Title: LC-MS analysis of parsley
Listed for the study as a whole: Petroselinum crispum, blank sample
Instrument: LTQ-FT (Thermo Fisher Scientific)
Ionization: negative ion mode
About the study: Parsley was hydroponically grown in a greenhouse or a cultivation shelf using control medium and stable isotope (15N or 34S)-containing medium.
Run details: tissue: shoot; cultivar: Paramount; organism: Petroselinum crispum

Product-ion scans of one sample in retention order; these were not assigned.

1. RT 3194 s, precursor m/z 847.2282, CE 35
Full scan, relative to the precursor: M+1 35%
mz | abundance
---: | ---:
803.6921 | 29
804.3084 | 100

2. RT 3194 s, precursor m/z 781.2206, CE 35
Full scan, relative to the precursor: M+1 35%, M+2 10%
mz | abundance
---: | ---:
587.2444 | 42
605.3641 | 4
617.2751 | 10
619.1555 | 4
693.2468 | 20
721.1104 | 5
737.0472 | 100
739.1303 | 18

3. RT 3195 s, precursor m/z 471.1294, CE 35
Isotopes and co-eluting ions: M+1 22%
mz | abundance
---: | ---:
307.0991 | 100
325.2514 | 5
427.1956 | 94
453.2306 | 15

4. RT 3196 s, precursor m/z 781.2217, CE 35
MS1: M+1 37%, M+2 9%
mz | abundance
---: | ---:
545.2786 | 5
587.2424 | 64
605.2847 | 6
617.1591 | 14
693.2475 | 26
719.1745 | 5
721.2026 | 7
736.6072 | 31
737.2507 | 100
739.2542 | 29

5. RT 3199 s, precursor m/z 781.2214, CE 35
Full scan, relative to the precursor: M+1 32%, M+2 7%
mz | abundance
---: | ---:
545.3485 | 5
587.1985 | 62
605.3232 | 5
617.1819 | 13
693.2731 | 20
719.1166 | 4
721.0942 | 10
737.0650 | 100
739.2344 | 26

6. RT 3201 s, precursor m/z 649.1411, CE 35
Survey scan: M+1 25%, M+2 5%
mz | abundance
---: | ---:
313.1016 | 23
473.3075 | 83
561.2861 | 7
588.2817 | 11
589.3180 | 24
605.1746 | 100
606.0783 | 8
607.0779 | 10
617.2267 | 7
630.7643 | 7
631.4205 | 13

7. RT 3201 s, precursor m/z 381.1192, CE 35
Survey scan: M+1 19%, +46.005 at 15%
mz | abundance
---: | ---:
160.9626 | 16
168.9145 | 25
176.9931 | 82
191.1997 | 8
193.2091 | 13
219.2769 | 9
231.1784 | 9
246.2609 | 11
249.0725 | 22
282.8053 | 9
293.1667 | 13
315.3901 | 24
321.2436 | 27
335.1027 | 27
337.3876 | 60
338.0608 | 14
343.1165 | 12
353.3787 | 7
354.0970 | 8
361.0599 | 23
363.2831 | 100
366.1306 | 39

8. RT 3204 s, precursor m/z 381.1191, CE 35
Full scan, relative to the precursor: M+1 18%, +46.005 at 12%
mz | abundance
---: | ---:
177.0494 | 85
186.9732 | 16
219.1668 | 15
249.1801 | 21
251.2341 | 15
253.9214 | 11
267.2944 | 20
269.0147 | 8
284.1561 | 11
285.3038 | 19
301.2692 | 12
307.0451 | 21
319.2234 | 22
335.3707 | 33
337.3759 | 53
339.3979 | 8
344.2681 | 10
353.3129 | 29
362.2231 | 27
363.2125 | 100
364.1445 | 15
366.4036 | 45

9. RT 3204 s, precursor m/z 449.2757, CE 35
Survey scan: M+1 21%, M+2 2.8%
mz | abundance
---: | ---:
287.2689 | 100
431.2927 | 42

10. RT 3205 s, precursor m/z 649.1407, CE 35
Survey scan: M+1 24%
mz | abundance
---: | ---:
313.1447 | 24
355.1071 | 4
473.2862 | 63
561.1069 | 9
573.3053 | 11
587.3297 | 6
588.0565 | 21
589.1745 | 30
603.1026 | 4
604.6211 | 39
605.2270 | 100
606.1849 | 12
607.1947 | 14
615.9671 | 6
617.2408 | 26
631.2863 | 20

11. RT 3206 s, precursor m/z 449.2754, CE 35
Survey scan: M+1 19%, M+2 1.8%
mz | abundance
---: | ---:
269.2191 | 8
287.2548 | 100
431.3591 | 46

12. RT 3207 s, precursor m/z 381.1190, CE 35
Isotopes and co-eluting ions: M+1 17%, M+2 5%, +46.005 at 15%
mz | abundance
---: | ---:
148.9426 | 12
168.9757 | 10
175.0855 | 7
177.1012 | 10
185.9225 | 6
216.9104 | 7
219.1322 | 6
267.0517 | 6
268.2249 | 8
275.1491 | 15
277.0212 | 10
285.2162 | 6
315.3780 | 42
321.1744 | 9
337.2750 | 87
347.3339 | 12
349.3254 | 9
354.2485 | 8
361.3163 | 5
363.1963 | 100

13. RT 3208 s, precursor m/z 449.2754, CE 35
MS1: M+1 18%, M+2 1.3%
mz | abundance
---: | ---:
269.3263 | 10
287.2131 | 100
431.3145 | 47

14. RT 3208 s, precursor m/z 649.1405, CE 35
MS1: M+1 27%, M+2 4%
mz | abundance
---: | ---:
298.1572 | 4
313.2767 | 21
314.1732 | 17
455.2429 | 7
473.2894 | 100
474.3580 | 53
517.4979 | 6
573.4244 | 11
574.3237 | 53
588.9755 | 6
590.2404 | 20
606.1966 | 73
608.2162 | 9
617.2104 | 42
618.2399 | 76
624.8952 | 6
627.9712 | 6
631.2910 | 24
632.3087 | 24
633.9215 | 5

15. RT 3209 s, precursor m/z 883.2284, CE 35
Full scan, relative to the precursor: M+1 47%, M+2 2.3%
mz | abundance
---: | ---:
291.1720 | 26
325.2745 | 12
675.2103 | 6
839.0757 | 100
865.3668 | 6

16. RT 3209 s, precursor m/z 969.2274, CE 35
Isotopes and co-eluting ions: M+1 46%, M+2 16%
mz | abundance
---: | ---:
291.3036 | 100
367.2903 | 81
422.3087 | 26
557.3926 | 29
586.9631 | 28
596.2925 | 31
599.3087 | 26
605.1641 | 33
763.2012 | 46
793.3392 | 24
805.3484 | 34
807.3948 | 27
821.8821 | 28
870.4669 | 24
887.5535 | 21
924.6772 | 66
932.9119 | 33
938.8845 | 45
941.1553 | 34
944.6851 | 24
947.0676 | 38
951.4380 | 33

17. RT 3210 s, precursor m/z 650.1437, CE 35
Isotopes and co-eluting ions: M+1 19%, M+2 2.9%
mz | abundance
---: | ---:
313.0322 | 25
314.2112 | 35
356.1224 | 12
473.3253 | 81
474.3889 | 48
488.2828 | 7
517.9410 | 11
547.3679 | 7
573.2629 | 18
574.2097 | 50
587.4140 | 6
588.3809 | 10
590.9907 | 8
605.0652 | 8
606.2444 | 44
608.2719 | 23
613.6066 | 5
614.4564 | 6
617.1699 | 79
618.1682 | 100
631.2900 | 15
632.0960 | 25

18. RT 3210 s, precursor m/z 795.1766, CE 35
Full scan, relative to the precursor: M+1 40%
mz | abundance
---: | ---:
387.4208 | 4
619.4948 | 18
633.1016 | 5
651.3911 | 19
693.3842 | 9
705.4186 | 9
713.2620 | 6
723.2398 | 5
747.2975 | 9
750.6619 | 51
751.3366 | 100
758.4095 | 11
759.2690 | 4
772.6278 | 6
777.1359 | 24

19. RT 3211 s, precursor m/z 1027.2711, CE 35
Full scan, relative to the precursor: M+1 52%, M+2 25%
mz | abundance
---: | ---:
431.0335 | 9
469.0386 | 16
519.3782 | 10
545.1110 | 62
563.3508 | 41
571.3264 | 23
615.0797 | 25
627.4844 | 8
674.6273 | 12
701.1724 | 8
751.5267 | 21
819.5104 | 15
845.6707 | 18
846.3026 | 30
850.4506 | 20
864.5109 | 10
880.4567 | 26
906.3068 | 20
976.2932 | 19
976.9578 | 15
983.0916 | 100
991.6537 | 18

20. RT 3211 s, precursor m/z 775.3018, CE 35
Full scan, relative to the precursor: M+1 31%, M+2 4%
mz | abundance
---: | ---:
731.2354 | 100

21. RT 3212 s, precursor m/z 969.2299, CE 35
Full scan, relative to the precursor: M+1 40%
mz | abundance
---: | ---:
433.4263 | 17
533.4425 | 39
540.5605 | 18
607.2325 | 56
630.4870 | 53
775.2334 | 28
788.3218 | 28
791.8144 | 18
806.5054 | 21
835.0943 | 24
836.7830 | 30
849.2678 | 28
873.1114 | 16
881.2709 | 76
895.2599 | 26
921.0451 | 23
925.0807 | 87
926.9148 | 20
932.9758 | 21
938.0442 | 30
950.6196 | 74
951.4277 | 100

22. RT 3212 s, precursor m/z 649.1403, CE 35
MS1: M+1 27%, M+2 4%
mz | abundance
---: | ---:
313.2029 | 20
314.1359 | 13
473.4459 | 34
474.4843 | 16
487.3059 | 6
543.5881 | 6
560.1509 | 6
563.3824 | 5
573.4113 | 36
574.2687 | 46
589.2760 | 13
590.3256 | 10
605.4321 | 13
606.2460 | 17
608.5162 | 5
617.1601 | 100
618.3161 | 81
629.4648 | 9
631.3272 | 25
632.3909 | 22

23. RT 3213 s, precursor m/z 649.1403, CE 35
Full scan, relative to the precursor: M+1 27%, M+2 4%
mz | abundance
---: | ---:
315.2303 | 10
417.1791 | 13
475.3549 | 100
489.1727 | 8
505.3649 | 6
511.1900 | 6
519.4328 | 6
533.2662 | 6
571.2387 | 9
574.3331 | 31
575.2758 | 14
589.3946 | 22
591.2265 | 10
606.7789 | 9
607.4201 | 68
615.1143 | 7
617.5129 | 9
618.2076 | 61
619.2073 | 25
628.9983 | 6
632.6373 | 15
633.3718 | 54

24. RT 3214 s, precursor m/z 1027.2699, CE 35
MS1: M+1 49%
mz | abundance
---: | ---:
316.9710 | 8
395.2600 | 13
411.2182 | 7
447.4494 | 7
469.2633 | 25
500.4878 | 6
545.3173 | 34
570.9720 | 11
615.0844 | 8
633.2583 | 11
674.5957 | 9
689.1315 | 6
700.8275 | 15
754.9175 | 34
761.1432 | 11
778.1112 | 5
798.1122 | 6
909.3889 | 9
938.8395 | 14
940.9186 | 8
983.1753 | 100
1008.9458 | 19

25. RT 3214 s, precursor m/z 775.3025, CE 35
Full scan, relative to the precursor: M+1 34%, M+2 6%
mz | abundance
---: | ---:
731.2391 | 100

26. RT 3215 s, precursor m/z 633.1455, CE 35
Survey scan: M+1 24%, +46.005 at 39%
mz | abundance
---: | ---:
329.3415 | 14
409.2690 | 17
424.1999 | 11
453.1393 | 16
469.3076 | 46
470.4391 | 12
471.2385 | 21
487.1656 | 15
491.3922 | 21
545.2728 | 17
552.2088 | 10
571.2790 | 25
573.1172 | 40
581.2149 | 10
586.3613 | 9
587.2492 | 14
589.3282 | 74
591.2087 | 47
605.0759 | 10
611.4651 | 22
614.0694 | 21
615.2379 | 100

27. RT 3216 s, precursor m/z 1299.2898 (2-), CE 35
mz | abundance
---: | ---:
428.1030 | 9
536.2137 | 14
605.2738 | 100
897.2991 | 15
1013.2246 | 8
1015.1868 | 12
1023.0688 | 9
1094.2284 | 6
1122.5088 | 8
1131.9946 | 8
1193.7898 | 8
1199.9794 | 26
1207.9856 | 7
1209.1935 | 9
1212.3940 | 13
1236.5878 | 8
1244.2639 | 6
1251.5312 | 10
1254.2129 | 11
1262.2479 | 9
1280.2961 | 35
1281.2554 | 11

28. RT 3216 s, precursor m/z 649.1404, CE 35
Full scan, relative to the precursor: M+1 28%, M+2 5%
mz | abundance
---: | ---:
313.2896 | 4
315.1580 | 9
417.2119 | 21
474.5153 | 19
475.3013 | 100
489.1208 | 4
519.1596 | 8
574.2342 | 27
588.2934 | 5
589.3576 | 10
606.8217 | 10
607.4738 | 34
609.3361 | 6
614.8255 | 4
618.1772 | 60
619.3284 | 5
632.6880 | 22
633.4138 | 33

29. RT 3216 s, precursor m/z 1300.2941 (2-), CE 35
mz | abundance
---: | ---:
573.3929 | 6
605.1854 | 100
606.1604 | 6
649.2085 | 17
1026.4868 | 5
1058.8218 | 9
1099.5420 | 11
1199.3347 | 4
1210.7507 | 15
1228.6124 | 5
1254.9081 | 12

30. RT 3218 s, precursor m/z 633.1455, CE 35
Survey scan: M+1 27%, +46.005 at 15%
mz | abundance
---: | ---:
299.0397 | 8
417.2834 | 12
457.4418 | 20
469.2779 | 67
487.2574 | 34
507.1031 | 21
508.4018 | 7
511.5219 | 13
518.9868 | 14
527.2141 | 8
545.0888 | 32
561.2728 | 13
565.2196 | 12
571.1670 | 48
573.2281 | 57
586.3937 | 8
588.2353 | 21
589.2330 | 98
591.2991 | 62
597.3692 | 16
605.9663 | 26
615.1506 | 100
